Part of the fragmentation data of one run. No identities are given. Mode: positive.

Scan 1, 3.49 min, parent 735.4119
strong (>30%): 207.097 283.148 329.190 359.203 673.380
medium (5-30%): 207.042 284.153 475.217 551.289 552.286

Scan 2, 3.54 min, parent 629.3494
strong (>30%): 207.099 283.152 284.151 315.179
medium (5-30%): 207.186 316.170
weak (<5%): 281.866 283.217 627.360 629.341

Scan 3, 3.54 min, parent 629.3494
strong (>30%): 283.152
medium (5-30%): 207.099 315.176
weak (<5%): 207.863 283.744 284.155

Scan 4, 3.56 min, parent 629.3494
strong (>30%): 283.153 315.177
medium (5-30%): 207.096 283.334 284.149 316.174 629.350
weak (<5%): 315.907 316.200 385.822

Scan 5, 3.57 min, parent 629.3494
strong (>30%): 283.151
medium (5-30%): 177.086 177.111 207.097 207.171 284.158 288.831 315.179
weak (<5%): 283.234 283.305

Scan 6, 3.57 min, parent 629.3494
strong (>30%): 177.088 207.099
medium (5-30%): 123.062 283.152 283.170
weak (<5%): 177.037 207.249 566.939

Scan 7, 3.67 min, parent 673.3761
strong (>30%): 207.100 283.152 359.204
medium (5-30%): 177.087 284.154 329.195
weak (<5%): 208.102 359.160 360.207 673.373

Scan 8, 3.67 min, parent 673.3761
strong (>30%): 177.088 207.099
medium (5-30%): 208.099 283.155
weak (<5%): 329.195

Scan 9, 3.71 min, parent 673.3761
strong (>30%): 283.150 673.375
medium (5-30%): 207.099 359.203 360.201 644.348
weak (<5%): 205.991 285.305 669.055 669.622

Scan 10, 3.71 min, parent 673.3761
strong (>30%): 207.100 283.152 359.207
medium (5-30%): 177.085 283.223 284.139 360.203
weak (<5%): 329.186 359.336 360.229

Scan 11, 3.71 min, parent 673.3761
strong (>30%): 177.087 207.099
medium (5-30%): 207.834 253.137 283.148 284.153
weak (<5%): 207.226

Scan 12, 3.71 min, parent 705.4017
strong (>30%): 673.374
medium (5-30%): 207.093 253.127 359.154 359.205 360.196 674.382
weak (<5%): 669.046 669.082 673.572

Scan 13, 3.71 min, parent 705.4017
strong (>30%): 283.151 359.203
medium (5-30%): 205.879 207.097 329.186 360.184 673.375
weak (<5%): 281.994 283.223 673.532

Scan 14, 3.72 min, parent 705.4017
strong (>30%): 177.087 207.100 283.148
medium (5-30%): 178.091 223.124 283.170
weak (<5%): 177.128 178.113 283.193 285.764

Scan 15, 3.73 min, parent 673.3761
strong (>30%): 359.205 673.376
medium (5-30%): 207.099 283.150
weak (<5%): 358.007 359.682 360.214

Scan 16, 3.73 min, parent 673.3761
strong (>30%): 283.152 359.206
medium (5-30%): 207.100 283.200 329.141
weak (<5%): 177.083 253.139 254.140 644.365

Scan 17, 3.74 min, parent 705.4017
strong (>30%): 283.150 359.207 673.379
medium (5-30%): 177.087 207.097 207.112 285.140 359.139 360.196
weak (<5%): 673.906

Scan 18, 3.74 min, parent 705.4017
strong (>30%): 177.091 207.097 208.101 283.183
medium (5-30%): 163.069 177.143 178.090 283.147
weak (<5%): 283.286

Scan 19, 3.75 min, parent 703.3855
strong (>30%): 177.098 283.154 359.204 703.385
medium (5-30%): 177.134 207.091 284.151 359.270 360.201 360.321

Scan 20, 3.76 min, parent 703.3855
strong (>30%): 177.088 207.098
medium (5-30%): 176.121 208.098 237.110 253.144 283.156 284.153
weak (<5%): 207.165 208.168

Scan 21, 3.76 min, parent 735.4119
strong (>30%): 283.151 283.180 359.206
medium (5-30%): 207.088 284.096 284.155 673.328 673.373 674.141
weak (<5%): 703.391

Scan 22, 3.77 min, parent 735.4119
strong (>30%): 177.088 207.099 283.150
medium (5-30%): 208.102 283.185 284.219
weak (<5%): 207.968 284.753 299.919 329.189

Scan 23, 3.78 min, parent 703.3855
strong (>30%): 359.204 703.387
medium (5-30%): 283.147 389.215 674.350
weak (<5%): 283.188 674.403 700.066 700.117

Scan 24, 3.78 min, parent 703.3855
strong (>30%): 207.097 283.153 359.203
medium (5-30%): 177.089 284.037
weak (<5%): 207.140 209.221 331.279 359.166

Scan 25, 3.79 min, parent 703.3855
strong (>30%): 177.087 207.095 283.155
weak (<5%): 110.935 176.112 177.143 207.201 283.234 676.754

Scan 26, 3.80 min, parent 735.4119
strong (>30%): 207.095 283.148 283.171 359.203 627.317 703.387
medium (5-30%): 393.840 476.741 699.951 704.386

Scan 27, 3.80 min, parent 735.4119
strong (>30%): 177.087 207.099 283.143
medium (5-30%): 207.173 284.185
weak (<5%): 177.139 208.039 280.331 283.721 652.134

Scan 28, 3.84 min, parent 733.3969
strong (>30%): 283.149 359.207 733.394
medium (5-30%): 359.350 389.213 430.134 483.182 511.393 627.342 695.549

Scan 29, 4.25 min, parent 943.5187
strong (>30%): 597.321 629.339 911.496
medium (5-30%): 283.153 359.205 598.316 598.656 630.358 912.488 943.517

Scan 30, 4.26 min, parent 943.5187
strong (>30%): 177.084 207.098 253.136 283.151 597.318
medium (5-30%): 283.118 285.171 359.205 598.026 814.931

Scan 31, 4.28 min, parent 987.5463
strong (>30%): 359.204 597.320 673.376 987.544
medium (5-30%): 359.251 360.208 597.785 597.890 674.370 674.391

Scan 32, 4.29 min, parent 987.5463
strong (>30%): 283.154 359.204 597.324
medium (5-30%): 207.099 360.198 598.311 673.369 674.384 987.543
weak (<5%): 283.204

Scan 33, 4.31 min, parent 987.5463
strong (>30%): 597.319 673.382 987.544
medium (5-30%): 208.099 596.360 598.333 598.613 674.376 674.396 792.862

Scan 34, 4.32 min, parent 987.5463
strong (>30%): 207.100 283.151
medium (5-30%): 177.088 208.094 284.157 598.314
weak (<5%): 207.160 253.133 283.351 283.692

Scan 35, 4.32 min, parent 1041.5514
strong (>30%): 1041.547
weak (<5%): 111.978 277.948 454.338 476.520 486.323 506.918 527.859 845.590 1036.164

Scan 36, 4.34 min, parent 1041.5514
strong (>30%): 887.137 1041.552
medium (5-30%): 246.293 283.158 977.499 1002.637 1011.547 1035.044 1035.434 1037.991

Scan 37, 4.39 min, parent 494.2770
strong (>30%): 253.141 283.150
medium (5-30%): 207.097 207.111 237.111 282.146 284.155 329.187 359.200 453.553

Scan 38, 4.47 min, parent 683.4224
strong (>30%): 133.087 683.413
medium (5-30%): 336.244 659.361 680.071
weak (<5%): 227.112 429.189 474.858 597.354 679.890

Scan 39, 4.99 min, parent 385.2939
strong (>30%): 385.293
medium (5-30%): 377.354
weak (<5%): 115.029 278.308 303.804 377.407 383.108

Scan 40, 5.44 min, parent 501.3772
strong (>30%): 501.376
medium (5-30%): 163.074 177.086 239.122 283.147 361.277 393.296 469.353
weak (<5%): 255.250 467.375

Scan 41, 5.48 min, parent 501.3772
strong (>30%): 163.072 239.123 501.377
medium (5-30%): 177.091 207.097 209.113 285.169 361.260 393.288 498.236

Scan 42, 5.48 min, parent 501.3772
strong (>30%): 123.065 163.072 177.086 501.379
medium (5-30%): 177.111 209.105
weak (<5%): 123.112 162.209 177.222 209.250

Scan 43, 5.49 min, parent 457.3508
strong (>30%): 457.350
medium (5-30%): 195.097 280.984
weak (<5%): 195.148 281.019 326.183 326.213 399.954 454.480 454.687

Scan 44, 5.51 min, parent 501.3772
strong (>30%): 239.124 283.152 315.176 393.295 469.352 501.376
medium (5-30%): 163.072 209.122 285.173 315.202

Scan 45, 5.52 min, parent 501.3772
strong (>30%): 163.072 501.377
medium (5-30%): 163.131 164.065 209.116 239.097 239.129 285.171 440.332
weak (<5%): 437.323

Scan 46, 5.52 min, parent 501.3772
strong (>30%): 163.073 177.030 177.087 501.373
medium (5-30%): 163.149 177.144 209.110
weak (<5%): 163.126 164.171 278.743

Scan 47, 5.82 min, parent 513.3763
strong (>30%): 207.100 208.101 283.154 437.324 513.375
medium (5-30%): 177.086 223.264 253.147 329.186 439.239

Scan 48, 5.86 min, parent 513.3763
strong (>30%): 177.086 207.099
medium (5-30%): 177.199 251.306 253.145
weak (<5%): 207.164 207.784 289.192 325.271

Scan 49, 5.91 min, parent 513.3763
strong (>30%): 177.087
medium (5-30%): 175.946 177.056 177.139 185.180 199.894 408.426
weak (<5%): 129.890 135.133 305.803

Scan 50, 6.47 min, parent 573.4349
strong (>30%): 177.088
medium (5-30%): 148.062 207.099 253.145 329.200
weak (<5%): 148.103 177.139 207.181 264.103 329.161

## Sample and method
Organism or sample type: Salinispora vitiensis
Mass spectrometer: 6520 Quadrupole Time-of-Flight LC/MS
Study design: Twenty-one Salinispora strains were grown in A1 medium in triplicate and extracted with ethyl acetate after 7 and 12 days of culture. The study profiles chemical diversity (chemotyping) across species and strains, with medium blanks as controls.
Medium: A1 medium
Strain: CNT_148
Time: day 12
Setting: isolation site: Fiji
Extract: ethyl acetate
Title: Salinispora chemotyping project
